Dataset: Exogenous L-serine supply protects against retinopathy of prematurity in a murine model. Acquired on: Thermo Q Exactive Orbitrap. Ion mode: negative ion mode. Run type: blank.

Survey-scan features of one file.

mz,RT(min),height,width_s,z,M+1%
277.9992,12.08,6.8e3,41,-,-
223.0090,12.08,6.8e3,13,-,-
321.0999,12.08,6.5e3,24,-,-
314.0859,12.08,6.3e3,8,-,-
147.0284,12.10,2.9e4,23,-,-
94.9961,12.10,2.2e4,32,-,-
113.0343,12.10,1.9e4,12,-,-
397.0031,12.10,1.5e4,9,-,-
305.0102,12.10,1.5e4,9,-,-
250.0197,12.10,1.4e4,8,-,-
140.0087,12.10,1.3e4,81,-,-
207.0349,12.10,1.3e4,12,-,-
320.0248,12.10,1.3e4,8,-,-
114.0182,12.10,8.6e3,15,-,-
125.0342,12.10,7.1e3,15,-,-
164.0339,12.10,6.8e3,19,-,-
119.0391,12.10,6.7e3,90,-,-
322.0432,12.12,3.2e4,15,-,-
229.0816,12.12,1.3e4,8,-,-
342.9966,12.12,1.1e4,9,-,-
201.0179,12.12,1.1e4,11,-,-
146.0574,12.12,9.4e3,12,-,-
175.0233,12.12,9.4e3,51,-,-
162.0392,12.12,5.6e3,11,-,-
236.9866,12.14,3.2e4,9,-,-
185.8668,12.14,2.2e4,123,-,-
149.0076,12.14,1.6e4,41,-,-
235.9903,12.14,1.1e4,8,-,-
233.0765,12.14,9.6e3,11,-,-
345.1291,12.14,9.0e3,13,-,-
223.0445,12.14,8.8e3,9,-,-
336.9986,12.14,7.8e3,8,-,-
384.9783,12.14,7.5e3,6,-,-
382.0989,12.14,6.2e3,12,-,-
183.0098,12.14,6.1e3,5,-,-
485.1325,12.16,3.1e4,11,1,32
499.1482,12.16,3.0e4,12,1,23
139.0056,12.16,2.5e4,24,-,-
513.1637,12.16,2.2e4,12,1,25
193.0339,12.16,1.1e4,105,-,-
280.9932,12.16,1.0e4,11,-,-
471.1168,12.16,9.7e3,13,-,-
327.1897,12.16,9.0e3,13,-,-
261.0369,12.16,8.5e3,9,-,-
313.1739,12.16,8.2e3,15,-,-
111.0073,12.16,7.9e3,17,-,-
314.9640,12.16,6.7e3,8,-,-
353.2144,12.16,6.6e3,12,-,-
190.0342,12.16,6.4e3,9,-,-
253.9226,12.18,2.4e4,12,-,-
341.1076,12.18,2.0e4,17,-,-
313.8893,12.18,1.4e4,11,-,-
390.8672,12.18,1.4e4,9,-,-
94.9620,12.18,1.4e4,15,-,-
284.9937,12.18,1.2e4,7,-,-
439.0845,12.18,1.0e4,9,-,-
154.9641,12.18,9.2e3,9,-,-
396.8525,12.18,9.2e3,12,-,-
256.8944,12.18,7.9e3,16,-,-
314.8869,12.18,7.9e3,7,-,-
95.9748,12.18,6.6e3,15,-,-
88.4892,12.18,6.3e3,38,-,-
108.0189,12.18,6.2e3,12,-,-
147.0662,12.18,6.0e3,20,-,-
162.0658,12.18,5.8e3,12,-,-
235.9119,12.21,3.2e4,12,-,-
294.8793,12.21,2.6e4,11,-,-
236.9091,12.21,1.8e4,11,-,-
435.1242,12.21,1.8e4,13,-,-
246.9488,12.21,1.6e4,11,-,-
348.9107,12.21,1.3e4,9,-,-
341.1945,12.21,1.1e4,49,-,-
372.8564,12.21,9.5e3,8,-,-
408.8777,12.21,8.0e3,11,-,-
292.8680,12.21,7.3e3,15,-,-
412.8264,12.21,7.2e3,11,-,-
309.1518,12.21,6.9e3,30,-,-
293.1782,12.21,5.8e3,56,-,-
323.1675,12.21,5.8e3,13,-,-
175.9450,12.23,3.2e4,15,-,-
176.9422,12.23,2.0e4,13,-,-
196.9274,12.23,1.6e4,16,-,-
131.0349,12.23,1.6e4,16,-,-
270.9242,12.23,1.5e4,9,-,-
258.9488,12.23,1.4e4,11,-,-
348.9014,12.23,1.2e4,11,-,-
276.8940,12.25,3.0e4,17,-,-
336.8863,12.25,2.0e4,12,-,-
152.9256,12.25,1.1e4,37,-,-
176.9496,12.25,1.1e4,13,-,-
352.8598,12.25,9.2e3,16,-,-
137.9390,12.25,6.8e3,20,-,-
330.8909,12.25,5.7e3,10,-,-
80.9639,12.28,3.4e4,16,-,-
285.0189,12.28,7.9e3,12,-,-
158.0080,12.28,6.0e3,17,-,-
96.9504,12.30,2.3e4,8,-,-
487.1214,12.30,1.9e4,31,-,-
78.9447,12.30,1.8e4,10,-,-
392.8560,12.30,1.6e4,31,-,-
515.1526,12.30,1.6e4,15,-,-
285.7983,12.30,1.2e4,113,-,-
136.9606,12.30,1.2e4,37,-,-
476.8187,12.30,1.0e4,12,-,-
496.7932,12.30,9.3e3,31,-,-
224.8764,12.30,8.8e3,23,-,-
356.9982,12.30,6.9e3,16,-,-
387.0085,12.30,6.9e3,11,-,-
386.9993,12.30,5.8e3,8,-,-
96.9853,12.32,3.7e4,7,-,-
255.9116,12.32,3.7e4,31,-,-
198.9164,12.32,3.3e4,37,-,-
395.1285,12.32,2.9e4,29,-,-
78.9704,12.32,2.9e4,8,-,-
315.8782,12.32,2.7e4,31,-,-
256.9090,12.32,2.5e4,31,-,-
237.9009,12.32,2.1e4,30,-,-
316.8755,12.32,1.9e4,12,-,-
501.1370,12.32,1.7e4,30,1,25
319.0422,12.32,1.3e4,14,-,-
454.8120,12.32,1.3e4,27,-,-
438.1787,12.32,1.2e4,26,-,-
436.8010,12.32,1.2e4,16,-,-
395.8444,12.32,1.1e4,27,-,-
332.8893,12.32,9.3e3,30,-,-
314.0175,12.32,8.7e3,15,-,-
221.9281,12.32,7.2e3,30,-,-
473.1056,12.32,7.0e3,29,-,-
238.9091,12.32,6.6e3,20,-,-
574.7961,12.32,6.5e3,10,-,-
182.9954,12.32,6.5e3,39,-,-
136.9899,12.32,5.7e3,54,-,-
256.9162,12.34,1.5e4,30,-,-
352.8889,12.37,1.4e4,27,-,-
376.8343,12.37,1.3e4,22,-,-
403.9969,12.37,7.4e3,18,-,-
632.7799,12.37,6.5e3,23,-,-
96.9857,12.39,3.5e4,8,-,-
572.7889,12.39,1.2e4,19,-,-
178.9386,12.39,8.6e3,26,-,-
554.7775,12.39,7.5e3,16,-,-
534.7779,12.39,7.3e3,14,-,-
330.8780,12.41,2.2e4,30,-,-
316.8677,12.41,1.5e4,14,-,-
424.1631,12.41,1.2e4,30,-,-
147.0282,12.41,1.2e4,11,-,-
266.9665,12.41,9.6e3,11,-,-
88.4891,12.41,6.1e3,45,-,-
258.9303,12.41,5.7e3,16,-,-
576.7597,12.41,5.7e3,22,-,-
412.8808,12.43,3.7e4,26,-,-
390.8991,12.43,2.3e4,18,-,-
266.9569,12.43,2.1e4,15,-,-
436.8263,12.43,2.0e4,22,-,-
198.9818,12.43,1.9e4,37,-,-
238.8983,12.43,1.5e4,31,-,-
432.8549,12.43,1.3e4,22,-,-
118.9501,12.43,1.2e4,38,-,-
246.9667,12.43,1.1e4,15,-,-
118.9168,12.43,1.0e4,25,-,-
326.9331,12.43,9.9e3,12,-,-
495.1809,12.43,8.1e3,7,-,-
510.8573,12.43,6.8e3,22,-,-
509.1964,12.43,6.4e3,11,-,-
294.9263,12.43,6.2e3,11,-,-
134.0435,12.43,5.8e3,38,-,-
474.8111,12.46,3.4e4,20,1,15
98.9725,12.46,3.2e4,22,-,-
454.8371,12.46,2.8e4,31,-,-
354.8373,12.46,2.2e4,18,-,-
534.8035,12.46,2.1e4,24,-,-
185.9008,12.46,1.3e4,29,-,-
428.8547,12.46,1.2e4,27,-,-
198.8917,12.46,1.0e4,23,-,-
452.8005,12.46,9.4e3,15,-,-
461.0256,12.46,8.8e3,5,-,-
550.7771,12.46,8.8e3,26,-,-
297.8677,12.46,7.9e3,30,-,-
652.7544,12.46,7.4e3,12,-,-
470.8108,12.46,6.9e3,27,-,-
481.1650,12.46,6.5e3,10,-,-
218.8906,12.46,5.7e3,12,-,-
278.9484,12.48,3.1e4,27,-,-
443.0148,12.48,2.0e4,11,-,-
135.9436,12.48,2.0e4,35,-,-
629.2728,12.48,1.6e4,10,1,30
615.2571,12.48,1.4e4,10,-,-
610.7980,12.48,1.4e4,12,-,-
643.2892,12.48,1.1e4,11,-,-
548.8144,12.48,6.0e3,26,-,-
488.8755,12.48,5.9e3,14,-,-
298.8649,12.48,5.8e3,29,-,-
228.9561,12.48,5.6e3,12,-,-
78.9703,12.52,3.4e4,11,-,-
482.1006,12.52,3.0e4,14,1,17
256.8603,12.52,7.3e3,15,-,-
396.8417,12.52,7.0e3,29,-,-
78.9447,12.55,3.0e4,11,-,-
96.9412,12.55,2.4e4,22,-,-
194.8991,12.55,1.8e4,16,-,-
